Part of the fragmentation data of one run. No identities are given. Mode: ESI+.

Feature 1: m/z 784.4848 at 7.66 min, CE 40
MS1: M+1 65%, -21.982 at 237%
Abundant: 124.9376 461.2039 784.4836. Less abundant: 142.9480 184.0735. Low abundance: 86.0968 198.9754 300.9504 301.0009 462.2070.

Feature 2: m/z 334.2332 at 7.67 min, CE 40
Abundant: 215.8465 280.1586. Less abundant: 56.9656 62.9824 90.9770 178.0843 220.9354 262.1482 300.9619 302.1442.

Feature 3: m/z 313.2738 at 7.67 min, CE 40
Abundant: 299.0617. Less abundant: 266.9992 281.0509 283.0301 300.0626 313.2741. Low abundance: 57.0706 71.0860 73.0475 297.0476.

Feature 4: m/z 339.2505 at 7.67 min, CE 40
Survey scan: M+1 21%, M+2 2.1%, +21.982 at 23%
Abundant: 339.2499. Low abundance: 62.9824 300.9397 300.9812 321.1795 325.1677.

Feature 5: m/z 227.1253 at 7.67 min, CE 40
Abundant: 90.9770. Less abundant: 158.9642 227.1259.

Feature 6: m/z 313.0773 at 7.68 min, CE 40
Abundant: 299.0616. Less abundant: 266.9992 281.0507 283.0302 300.0627. Low abundance: 57.0706 73.0474 214.9778 265.0202 297.0474.

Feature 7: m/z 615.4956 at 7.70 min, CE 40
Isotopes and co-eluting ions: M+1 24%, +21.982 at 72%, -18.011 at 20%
Abundant: 615.4922. Less abundant: 300.9602. Low abundance: 81.0706 95.0859 104.0795 140.1582 152.1220 359.7590 438.4709 562.9952.

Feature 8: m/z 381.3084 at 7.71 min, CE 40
Abundant: 381.3086. Less abundant: 281.1617 335.2086 336.2208 353.2191 364.2152. Low abundance: 243.1098 334.2068 352.2171 354.2294.

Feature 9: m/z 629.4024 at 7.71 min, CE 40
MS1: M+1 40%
Abundant: 629.3992. Less abundant: 300.9487. Low abundance: 69.9309 71.9239 83.9122 106.9191 129.1539 170.8921 300.9898 585.0300.

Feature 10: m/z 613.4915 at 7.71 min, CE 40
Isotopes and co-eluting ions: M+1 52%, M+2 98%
Abundant: 300.9640 318.2390. Less abundant: 58.9518.

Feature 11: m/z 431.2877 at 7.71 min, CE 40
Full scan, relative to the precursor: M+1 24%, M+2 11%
Abundant: 431.2882. Less abundant: 90.9771 226.9516. Low abundance: 69.0704 158.9642 167.0697 215.0075 300.9751 311.1898 385.2278.

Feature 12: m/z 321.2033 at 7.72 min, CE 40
Abundant: 321.2062. Less abundant: 300.9740.

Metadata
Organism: Triticum aestivum
Mass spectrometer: Thermo Q Exactive HF-X Orbitrap
Material: grain
Strain: Zhoumai 22
Extract: 80% methanol
Method: positive polarity, C18
Sample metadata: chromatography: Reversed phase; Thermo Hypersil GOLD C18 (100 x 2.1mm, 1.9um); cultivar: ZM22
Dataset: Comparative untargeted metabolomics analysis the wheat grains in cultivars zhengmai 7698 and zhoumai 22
